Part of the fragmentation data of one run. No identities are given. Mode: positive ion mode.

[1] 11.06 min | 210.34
#m/z;I(rel)
80.9863;3403
84.9362;2666
111.8552;1786
140.0573;4001
153.8317;6230
168.0539;6934
168.8740;1606
174.2207;1672
174.9721;2191
182.0388;2988
187.0287;3372
192.1005;10000
193.0604;3223
200.9761;1503

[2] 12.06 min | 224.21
#m/z;I(rel)
81.0820;1638
91.0611;1722
96.9398;7441
109.0965;1770
113.9889;3916
115.9763;1676
118.9877;1534
124.9061;10000
140.0674;1963
143.0490;2312
168.0448;2520
173.1613;1478
200.8329;1857
206.1356;3069

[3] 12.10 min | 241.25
#m/z;I(rel)
82.9321;970
86.1204;1249
110.8475;1145
135.1420;1570
149.1133;2666
156.9377;1476
184.9978;966
195.0483;1193
197.8478;3567
204.9882;2520
208.7623;1866
218.9884;1505
223.2208;10000
224.0872;1550

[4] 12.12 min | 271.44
#m/z;I(rel)
130.1180;1904
145.1115;1233
213.1521;1638
215.1820;3281
225.2051;1478
227.2328;1401
229.0523;1559
235.2506;2280
239.1317;10000
253.0885;9590
254.2295;1587
256.0612;2328
257.2869;1278
263.8340;3782

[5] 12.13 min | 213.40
#m/z;I(rel)
80.8795;1163
123.0631;876
132.8682;1155
144.0815;845
149.1743;887
157.1201;820
167.0358;1199
171.0986;3345
172.8679;884
177.1472;3418
185.0332;2178
186.1241;1786
194.9709;10000
195.9640;9546

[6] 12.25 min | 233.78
#m/z;I(rel)
92.9744;465
104.9969;10000
120.8324;401
128.0198;1400
134.1356;489
144.9895;457
150.8268;327
152.0145;233
173.9863;362
188.0007;648
197.0725;258
204.9591;649
218.2021;421
218.9287;430

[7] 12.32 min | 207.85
#m/z;I(rel)
80.9704;2355
104.9608;6045
134.9888;1992
138.1430;2673
162.1205;6006
163.1115;3188
167.0531;2866
179.7978;8892
184.0646;10000
184.9041;4473
190.2072;9648
191.8602;2035
199.1337;1678
202.8307;7998

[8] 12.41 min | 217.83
#m/z;I(rel)
105.0136;3547
118.9617;2494
120.9234;3813
130.0266;3088
132.9521;6426
135.1652;3757
147.0760;9302
161.0996;6431
175.1428;8379
176.0887;2729
190.0882;4712
199.1621;2527
200.0549;10000
203.2396;2469

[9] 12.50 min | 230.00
#m/z;I(rel)
114.0218;5898
116.0782;5610
131.1636;4856
148.0616;4905
149.0381;9204
152.0800;5977
171.1551;6211
184.1938;5073
188.0195;7031
194.0597;7646
198.0546;10000
202.0663;5903
212.2136;7646
221.0505;8843

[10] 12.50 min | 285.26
#m/z;I(rel)
89.1103;497
149.0774;618
201.0411;676
214.9614;456
225.0726;1069
229.1046;845
234.8654;475
240.8401;1442
249.0664;651
253.1590;2295
267.0618;10000
269.9659;759
270.7028;6201
276.3212;412

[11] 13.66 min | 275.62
#m/z;I(rel)
144.9844;2039
159.0237;2385
175.1218;1698
180.9571;1331
197.1467;2460
215.1745;1505
216.0932;1934
238.1230;1678
239.0124;1713
240.0677;5527
247.2235;1454
248.1868;3376
257.1570;8491
258.2116;10000

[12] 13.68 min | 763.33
#m/z;I(rel)
619.3920;610
637.3875;595
655.2542;2673
673.2496;4373
691.2404;5195
706.3576;221
709.1794;4888
726.5385;266
727.3348;6387
745.2369;10000

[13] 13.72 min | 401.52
#m/z;I(rel)
361.2557;236
374.3021;5347
374.9285;1824
383.4108;10000
392.2257;3274
392.8823;1103

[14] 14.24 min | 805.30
#m/z;I(rel)
637.3432;1154
654.8466;1039
655.4496;4041
673.2750;8022
690.7690;1627
691.4010;8359
709.3834;7065
715.0369;565
727.3046;5566
733.1865;831
745.2723;2312
751.1608;2754
769.1666;3918
787.3037;10000

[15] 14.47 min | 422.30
#m/z;I(rel)
365.3755;2791
374.3877;10000
383.4049;5273
391.4393;202
392.3480;8667
395.3383;1628
404.2926;5625
413.2147;4783
413.8362;844

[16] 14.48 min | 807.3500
#m/z;I(rel)
656.3918;836
674.1989;2688
691.3202;301
692.3779;2703
710.3665;3125
727.6019;348
728.4152;1348
734.2529;577
746.4592;367
752.2269;1298
770.1010;3472
771.0479;281
788.1517;10000
788.7889;284

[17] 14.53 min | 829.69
#m/z;I(rel)
750.6176;342
768.0470;1555
768.6740;10000
769.6321;2969
770.7352;522
810.5587;681

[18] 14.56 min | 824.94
#m/z;I(rel)
334.2407;365
365.2148;739
374.3542;1858
383.2709;585
392.3284;1147
404.2524;472
413.2112;656
422.4078;10000
655.2375;557
673.4814;427
691.3391;538
765.5842;1381
783.6459;415
794.5488;1334

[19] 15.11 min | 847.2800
#m/z;I(rel)
637.2856;1387
655.2750;2732
672.7935;1234
673.4221;6455
691.2771;10000
709.2850;5605
715.2423;1406
727.2242;1892
732.9977;3103
751.1323;7114
769.3640;7310
787.3105;5044
811.1740;3889
829.1407;6538

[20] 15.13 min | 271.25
#m/z;I(rel)
100.1195;927
101.9178;1387
130.8992;2094
134.9446;1312
174.0556;936
190.9290;1919
197.9322;946
204.7635;2350
210.9623;1523
215.1285;5474
235.1223;1190
238.9712;3000
243.1307;3193
253.1768;10000

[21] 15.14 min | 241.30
#m/z;I(rel)
141.1177;308
149.1603;863
157.1078;682
169.0431;549
180.9995;1110
183.1578;412
199.1306;584
201.0918;410
205.0688;1833
209.0528;373
211.1805;348
223.1092;10000
225.1453;903
225.9872;394

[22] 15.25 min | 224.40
#m/z;I(rel)
78.9902;2086
80.9083;3955
82.0542;1696
90.9422;1993
96.9595;7910
108.9817;1804
113.9528;5020
115.9162;2094
124.9460;10000
140.0647;2869
143.0887;3140
167.9194;3384
196.0616;2161
206.0933;3875

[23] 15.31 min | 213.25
#m/z;I(rel)
82.9725;528
95.0672;558
121.0870;2153
126.9975;545
134.9489;690
139.1021;637
157.0793;1227
166.8913;1333
171.0346;720
177.0896;5005
195.1553;10000
196.0724;6831
198.0650;556
210.0512;1365

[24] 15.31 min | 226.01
#m/z;I(rel)
80.9535;2512
95.1191;1737
98.9778;1632
107.8466;9160
116.0742;2144
116.9733;6064
139.9472;1688
164.2157;1912
170.0362;5479
180.1435;2732
183.9438;3320
189.9890;1824
197.8086;2576
208.1152;10000

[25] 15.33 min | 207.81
#m/z;I(rel)
80.8719;3350
108.9240;5195
125.9476;3738
135.1765;3533
148.1765;2646
149.1315;5801
150.1351;3599
152.0769;6621
162.1713;2085
165.0307;3381
165.7940;4160
183.9899;4626
190.1434;10000
197.9062;2233

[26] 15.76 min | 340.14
#m/z;I(rel)
116.1165;551
177.2095;1499
184.1702;1385
212.9794;851
255.0151;1086
280.2780;2727
281.3356;3772
312.3203;1351
322.2104;10000
329.1794;6880
330.8213;1631
335.0824;703
340.1391;1343

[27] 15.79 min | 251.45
#m/z;I(rel)
97.0361;5825
116.9522;5059
121.0711;5659
139.0064;2340
151.9748;3142
153.1307;5693
154.0855;2263
167.2032;2913
168.1828;3457
168.9866;8110
210.1876;4600
227.8960;4934
233.0108;10000
233.7570;3884

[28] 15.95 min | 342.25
#m/z;I(rel)
176.0072;352
226.2208;660
233.0193;1963
235.1473;1058
271.2824;282
286.2715;635
306.0913;826
322.3015;10000
323.2603;6831
331.7906;520
333.0114;4243
334.2841;1150
335.3226;1377

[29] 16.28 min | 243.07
#m/z;I(rel)
88.0977;3130
100.8901;4478
132.8206;5288
142.8315;2106
147.0529;10000
171.0605;9985
186.9250;8960
197.2074;7153
202.1058;4517
206.0635;7490
208.1553;7012
217.0806;4419
228.0612;4272

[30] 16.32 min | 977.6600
#m/z;I(rel)
607.4786;3237
761.4733;1558
824.5663;2289
846.5071;2600
850.4672;5078
851.5931;1814
876.5730;1938
878.5314;2103
891.5370;6235
892.5021;3206
949.5742;10000
950.6316;4666
959.6078;5366
960.5153;2377

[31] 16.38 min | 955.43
#m/z;I(rel)
388.0814;576
578.1770;1331
653.2095;1181
739.1425;926
799.4376;598
800.3112;414
814.3699;622
828.3007;952
842.4037;842
880.3088;318
911.5272;734
927.3168;618
936.8960;530
937.5017;10000

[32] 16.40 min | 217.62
#m/z;I(rel)
104.9155;2233
121.0782;2318
123.1364;2539
129.9386;2123
133.1442;2303
135.0662;1903
147.1429;5757
161.0742;10000
175.0696;7642
189.1036;2192
190.1589;3684
198.8912;3154
199.9312;5024
203.1324;2727

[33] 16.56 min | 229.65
#m/z;I(rel)
93.9340;753
104.9407;731
107.9296;1984
130.0816;4548
134.9109;756
150.9940;10000
152.1913;842
155.9926;614
171.0884;1123
183.2001;858
194.0627;927
198.0432;1127
211.1877;1439
212.0513;2712

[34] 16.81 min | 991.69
#m/z;I(rel)
654.4233;2622
749.4535;1924
838.5585;5151
839.5436;2047
860.5602;4517
864.5579;3965
890.6265;2925
905.5226;10000
906.4874;3958
921.5881;3157
963.5463;7451
964.6726;4343
973.4886;5420
974.6853;3145

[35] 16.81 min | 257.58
#m/z;I(rel)
85.0504;425
85.9864;378
87.9569;10000
89.0590;3921
102.0879;1993
103.0224;1047
130.1145;203
186.8405;539
197.2514;363
213.1289;325
214.2150;303
239.2563;1125
240.1773;369

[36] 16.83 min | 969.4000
#m/z;I(rel)
281.1147;265
497.0778;319
592.1891;2173
649.4777;543
667.3008;919
672.1210;298
753.1506;612
799.2078;431
828.3411;371
842.2565;1174
856.2443;392
894.0261;273
925.4282;1069
951.5784;10000

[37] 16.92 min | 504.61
#m/z;I(rel)
374.0132;878
383.3144;1943
384.1278;762
390.1808;1012
396.1813;994
428.1541;1514
438.6815;8179
439.4674;3684
440.6688;612
447.0963;891
469.2710;1182
490.4201;1974
495.5825;10000
496.4629;993

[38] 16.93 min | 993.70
#m/z;I(rel)
838.7714;2998
839.5392;5283
840.5591;3257
860.7179;3359
861.5526;4043
865.5364;4121
891.5413;3462
906.5780;10000
907.5585;6123
922.4301;2861
964.5457;9917
965.5361;5767
974.5725;6562
975.5800;4990

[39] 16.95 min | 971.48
#m/z;I(rel)
592.1676;1539
593.1953;2698
594.1123;641
650.5006;701
668.2800;1182
829.3855;782
843.4119;1044
844.2548;695
857.4403;757
926.3967;1486
927.3628;923
952.0127;931
952.6520;10000
953.7111;6245

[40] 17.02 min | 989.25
#m/z;I(rel)
495.5090;2358
504.4442;10000
505.2009;1472
652.2705;447
667.9581;1046
670.4255;3472
674.2238;623
729.4188;406
858.5161;1021
903.2550;523
914.7491;883
916.9969;527
945.9025;2710
971.7874;2219

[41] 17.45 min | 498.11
#m/z;I(rel)
348.3784;1697
361.4005;421
383.4300;10000
384.4112;1492
420.7305;588
422.9667;768
426.2870;534
431.4469;432
432.1095;3096
440.3583;813
448.1101;430
462.2136;582
488.4780;3721
489.4215;539

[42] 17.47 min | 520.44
#m/z;I(rel)
308.1495;1609
309.2300;222
324.1749;617
380.1638;10000
381.2156;1646
448.3171;3879
449.4188;889
502.2889;2522
503.4272;550

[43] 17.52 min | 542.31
#m/z;I(rel)
181.9679;345
295.8973;237
302.1582;1997
330.1549;222
386.1141;865
470.1864;10000
524.1382;3152

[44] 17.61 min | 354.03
#m/z;I(rel)
103.0473;5068
159.7970;456
189.1952;650
215.8051;452
237.9571;728
241.1512;987
256.1559;467
261.1382;536
280.0835;1025
282.1933;643
283.2216;788
325.6611;495
335.7935;1697
336.3937;10000

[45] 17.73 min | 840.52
#m/z;I(rel)
408.2195;201
594.4887;421
694.4227;10000
695.4681;2952
740.4308;3145
741.5674;1009

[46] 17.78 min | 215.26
#m/z;I(rel)
92.9825;1141
95.0770;1788
118.9642;1086
131.1544;3083
140.0966;1049
148.0246;801
156.8781;1025
158.8738;2257
166.8398;2284
170.9047;1021
177.1927;1058
179.0831;2222
180.1559;1164
198.1130;10000

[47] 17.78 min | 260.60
#m/z;I(rel)
90.9383;2124
120.9872;1919
134.0706;10000
134.9521;3860
159.1156;2284
176.2249;7402
203.0886;3569
205.0379;1715
214.0782;3716
217.9715;4832
225.0170;6562
233.2124;2229
243.2937;3262
258.2009;2500

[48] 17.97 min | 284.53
#m/z;I(rel)
88.0284;10000
96.9670;345
102.0421;1432
103.0752;481
126.0769;271
148.8095;262
158.8659;578
185.2376;568
195.9910;252
198.9662;906
240.2809;781
247.2364;255
266.0429;1881
266.9007;547

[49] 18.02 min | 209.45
#m/z;I(rel)
80.9620;1699
94.9326;2496
97.0380;2054
124.9807;3452
131.0837;2114
133.0224;3242
135.0356;2778
138.9876;8179
148.9331;1670
167.1380;2622
181.1119;5327
181.9728;1842
191.1447;10000
192.2242;2085

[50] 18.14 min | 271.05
#m/z;I(rel)
129.8735;1862
136.9146;2554
169.0330;1893
184.0937;2905
194.8515;3506
200.9888;4546
203.1210;1909
211.1135;1780
215.2680;9048
235.1128;3743
235.8397;1974
243.0653;6606
253.0867;10000
265.9760;2539

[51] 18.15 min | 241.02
#m/z;I(rel)
94.8908;630
96.9365;591
122.9145;1643
135.0510;1416
161.0514;1454
163.0890;2145
185.0536;1488
186.8902;1743
195.1076;337
209.2014;566
213.2394;1882
223.1723;10000

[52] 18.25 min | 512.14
#m/z;I(rel)
320.1144;1273
322.3506;2338
377.0096;2145
378.6532;1677
420.7727;1526
423.4170;1354
427.9010;3669
451.7043;2351
453.2903;2125
466.9673;1750
475.7074;1141
494.1280;2551
500.1031;10000
503.3364;4246

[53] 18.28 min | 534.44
#m/z;I(rel)
294.1894;417
308.1515;1737
324.1653;502
366.1847;1562
367.1918;244
380.1869;10000
381.1478;1164
444.2747;211
462.2568;5225
463.3437;914
516.2867;2969
517.3468;711

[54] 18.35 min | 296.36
#m/z;I(rel)
157.1166;3511
193.9742;2993
199.9777;5352
223.1772;5337
233.2118;3308
237.0492;5068
243.2338;10000
250.2969;4016
254.0717;8413
261.2140;7651
264.0301;4104
278.2095;3838
279.3515;8857
287.1221;7373

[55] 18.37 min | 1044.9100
#m/z;I(rel)
341.2537;1349
343.8339;1823
453.3736;1552
606.3622;2249
615.3475;2167
659.8564;1809
805.1665;3079
851.3131;1277
854.6481;2573
873.0901;659
876.7002;1670
883.1641;1627
973.4172;10000
1027.5918;4302

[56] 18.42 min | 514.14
#m/z;I(rel)
320.3288;770
327.3134;642
389.1823;1223
393.4355;1205
395.6777;693
400.4881;1920
406.9622;1606
426.2566;792
455.4596;817
458.4373;1053
466.8339;861
469.3258;3635
495.2786;10000
496.3849;3303

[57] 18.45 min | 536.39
#m/z;I(rel)
294.1931;1323
295.2158;1787
296.1221;1432
312.2583;383
366.1945;2827
367.2039;7676
368.1823;10000
369.1133;562
446.4224;482
462.3190;772
463.4373;2257
464.3409;7725
516.5500;279
518.3002;5962

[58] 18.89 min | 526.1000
#m/z;I(rel)
254.9444;1670
292.2284;1984
294.1570;2089
304.2275;2725
313.1237;2242
320.6667;7930
332.6568;3708
396.9166;1780
435.3491;1957
457.5172;2981
495.3753;3857
507.2982;1908
508.2520;10000
508.9671;2456

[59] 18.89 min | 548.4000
#m/z;I(rel)
308.2166;1848
324.1488;572
380.2387;10000
381.2533;408
458.3442;247
476.2957;4465
477.3568;251
530.3161;2966
531.4055;241

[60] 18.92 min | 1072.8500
#m/z;I(rel)
366.3713;1083
620.2682;3381
763.8347;1064
779.3013;1214
814.8358;2751
832.9813;2712
869.2250;6899
922.6006;1130
929.3485;3618
983.5713;1467
1001.4757;10000
1013.5626;1775
1055.0210;1104
1055.6829;1788

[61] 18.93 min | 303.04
#m/z;I(rel)
127.0253;6846
145.1800;3379
149.1850;3206
159.2016;10000
179.1910;3381
189.0882;2996
199.1764;3953
203.1165;4187
209.0290;3718
213.0985;5469
221.2337;3984
224.8336;2776
230.7677;7373
257.0706;8599

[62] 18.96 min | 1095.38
#m/z;I(rel)
384.3158;1119
498.2278;1960
548.4889;276
570.2113;10000
1023.2794;254

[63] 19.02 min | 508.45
#m/z;I(rel)
207.1047;471
276.2469;10000
300.0526;851
302.1908;6392
303.9862;1904
322.2869;211
396.3165;209
418.1069;850
436.2633;3511
452.4125;276
490.1511;206

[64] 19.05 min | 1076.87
#m/z;I(rel)
549.2279;1241
550.2031;2201
551.1421;1718
567.6217;1316
836.2925;1389
873.1450;1375
891.3749;1294
986.2905;3215
987.5166;2139
1004.1088;6611
1005.4146;4990
1040.2731;9282
1058.3295;10000
1059.5973;1957

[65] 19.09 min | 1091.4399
#m/z;I(rel)
564.1740;1372
565.2382;1221
636.1915;1949
637.1439;1926
638.1073;474
850.2559;525
904.2714;923
905.3038;521
946.3805;1902
947.4417;1060
1000.2770;571
1017.7266;2527
1018.3716;10000
1019.2592;5249

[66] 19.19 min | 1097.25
#m/z;I(rel)
384.2648;1400
385.2201;698
498.2259;1985
499.1987;1602
500.2797;209
549.3545;286
570.1779;9668
571.2258;10000
572.1956;1183

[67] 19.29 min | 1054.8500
#m/z;I(rel)
458.4944;972
546.8425;1661
548.3524;4839
565.6854;1294
797.6903;853
813.8914;914
815.5032;479
851.2687;474
911.1238;746
941.2310;790
983.3212;10000
994.6658;492
996.1901;1338
1037.5182;1215

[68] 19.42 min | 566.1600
#m/z;I(rel)
396.3264;4324
397.2585;4431
398.4453;3975
414.0461;6206
415.7065;3289
471.2085;3145
493.0616;9800
494.1942;9043
508.3166;4451
509.2664;10000
510.1884;3645
519.7035;4834
530.5597;5684
557.0602;3450

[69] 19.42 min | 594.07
#m/z;I(rel)
271.2383;2986
282.9662;2700
421.4452;3840
425.0901;4221
514.2445;3296
521.6006;3374
522.5110;3931
533.3405;5220
557.2349;5679
563.3257;4529
564.5886;10000
565.3861;9043
575.0709;8809
576.2964;7241

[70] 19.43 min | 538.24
#m/z;I(rel)
183.1127;501
283.0034;637
283.9192;873
348.3029;475
396.3233;831
398.2737;924
466.3278;1125
501.9624;608
508.2669;10000
509.2238;5117
510.3138;732
520.0073;5757
528.6046;2286
529.2297;2247

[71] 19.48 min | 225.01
#m/z;I(rel)
84.9920;1548
95.0321;2229
97.0601;2100
109.0319;3081
111.1348;1846
117.1419;1145
123.1333;1176
125.1241;2053
166.9763;1769
169.1211;1733
179.1360;2388
188.9234;2019
207.1746;10000
212.1025;1318

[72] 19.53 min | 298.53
#m/z;I(rel)
88.0488;2637
183.0552;1646
214.2065;1685
237.8282;2100
252.1181;2642
256.2157;3650
261.3230;2185
262.2005;6416
263.1342;8403
264.1272;2576
271.1434;4133
280.2694;10000
281.1022;4456
293.2771;1892

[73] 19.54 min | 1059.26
#m/z;I(rel)
480.3247;3103
530.2383;1658
531.3254;1984
534.3171;2340
552.2977;3401
757.4680;1165
781.9232;1241
886.7883;1348
891.4424;1951
913.4310;1597
921.5104;1394
928.1163;1492
986.1454;1148
987.3854;10000

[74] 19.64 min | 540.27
#m/z;I(rel)
236.2466;1567
300.1254;901
322.2689;1158
394.4723;1215
396.3530;3416
412.2331;2583
418.4316;1224
421.8068;1469
458.9669;1956
492.2855;853
504.4968;954
506.1909;2107
522.3239;10000
531.3784;1134

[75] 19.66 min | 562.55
#m/z;I(rel)
308.1724;1683
309.2889;261
322.1992;575
338.1820;332
394.2471;10000
395.2920;1677
476.2934;4290
477.3682;837
490.3133;1887
491.2920;284
544.3220;2683
545.4089;735

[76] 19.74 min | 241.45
#m/z;I(rel)
84.0998;413
87.9593;648
123.0731;479
171.9943;565
182.2264;405
186.1316;533
196.2024;554
199.2117;3547
204.0465;608
205.2536;3438
209.2155;1561
210.9814;408
213.1170;1017
223.2056;10000

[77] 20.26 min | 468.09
#m/z;I(rel)
146.9838;905
164.9903;1019
298.2147;1990
313.1419;3135
327.3905;2313
365.3938;1442
392.3284;2727
396.4340;4133
400.2939;3467
440.0980;985
440.8770;3230
450.4137;10000
451.0760;2532
453.4108;1674

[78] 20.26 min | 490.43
#m/z;I(rel)
169.0822;1770
176.0065;5737
177.0498;312
266.0903;10000
267.1981;989
321.3682;225
322.1111;616

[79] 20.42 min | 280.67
#m/z;I(rel)
109.0510;321
114.1185;258
128.0759;232
135.0639;350
142.1509;308
151.1060;308
165.1065;458
170.1316;323
179.1538;296
182.0352;227
184.0742;316
245.1979;5796
263.1916;10000
264.0823;222

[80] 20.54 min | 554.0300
#m/z;I(rel)
194.1979;2271
205.1696;1265
314.2167;890
410.0658;972
460.6926;2184
475.0592;1055
481.3319;10000
482.1813;3352
509.9290;2198
523.5977;2080
525.6392;2292
526.4474;992
535.4279;2871
536.4216;5708

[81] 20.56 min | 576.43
#m/z;I(rel)
308.1453;2064
309.2538;270
324.2402;489
380.1674;10000
381.2252;1349
486.2966;231
504.3355;3860
505.3682;1163
558.3625;2720
559.3235;969

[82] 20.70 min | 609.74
#m/z;I(rel)
531.3088;1030
532.3741;406
559.2784;294
591.2250;10000
592.2573;3044

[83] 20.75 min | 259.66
#m/z;I(rel)
112.0195;4207
140.9494;1382
157.8080;1655
174.0709;1735
175.1889;4019
203.0740;4175
212.9458;5952
223.1040;2554
224.1267;5151
231.2350;4424
232.0887;1835
241.0436;10000
242.0972;4551
251.1889;4663

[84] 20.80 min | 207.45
#m/z;I(rel)
94.9360;1621
97.1314;979
118.9857;1414
123.0695;2208
132.9968;5449
135.1148;1575
137.0300;2240
145.1409;1328
149.0020;1450
151.1182;8853
166.1171;1048
180.1434;1962
189.0002;10000
190.1196;1901

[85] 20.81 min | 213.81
#m/z;I(rel)
72.0899;655
95.0944;692
101.9156;2666
106.0900;584
116.1174;668
143.9210;582
155.1069;1021
156.1164;887
158.1380;5596
172.1840;1882
184.0625;1156
186.0344;1838
194.9683;1013
195.9555;10000

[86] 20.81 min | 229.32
#m/z;I(rel)
107.9774;3745
116.0441;4893
130.1742;10000
135.0286;2800
148.9039;2067
151.0471;3872
173.1759;2349
193.0415;1936
205.9648;2075
211.0146;5400
212.1769;2573
217.0318;1852
220.1646;2063
225.2721;3057

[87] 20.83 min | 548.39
#m/z;I(rel)
308.1404;1869
324.1709;599
380.1937;10000
381.2366;988
476.2755;4158
477.4137;615
530.2845;2788
531.3386;645

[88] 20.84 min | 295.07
#m/z;I(rel)
158.9579;1681
208.1382;893
236.2874;572
246.2348;339
251.0327;447
266.2203;318
267.1585;344
268.7285;433
272.0369;885
276.7443;1036
281.7923;1033
282.8331;10000
283.8689;440
285.9106;443

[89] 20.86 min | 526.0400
#m/z;I(rel)
321.0824;5273
365.1289;3792
382.2200;2585
397.2158;9468
398.2414;4377
413.2394;2720
435.4211;3296
479.5835;2900
495.0414;3625
503.4983;2839
507.3188;8408
508.2567;10000
512.4939;2465
516.2546;3091

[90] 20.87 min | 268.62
#m/z;I(rel)
135.9677;2654
158.9186;2830
176.9044;2439
193.9394;4077
198.2273;3743
204.9836;3130
209.0888;5420
226.0011;2211
227.0537;2343
236.9620;4729
250.2202;10000
251.0227;9556
259.1100;5005
266.9357;4771

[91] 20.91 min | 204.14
#m/z;I(rel)
60.0730;2625
70.1040;1708
86.0069;3213
102.0287;2417
122.0355;3088
134.1768;2605
143.9919;4873
144.9257;4924
158.0387;5249
159.0799;1902
168.1366;2246
176.0023;5811
185.9883;10000
189.1140;8271

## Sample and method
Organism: Okeania plumata
Mass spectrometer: LTQ Advantage Max spectrometer
Study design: Cyanobacterial samples of Okeania plumata analysed by LC-MS/MS for molecular networking on GNPS. The runs appear to be separate collections or isolates with no designed treatment comparison.
Sample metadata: method: LTQ Advantage Max; material: cyanobacteria
Study: Cyanobacteria, Okeania plumata
Accession: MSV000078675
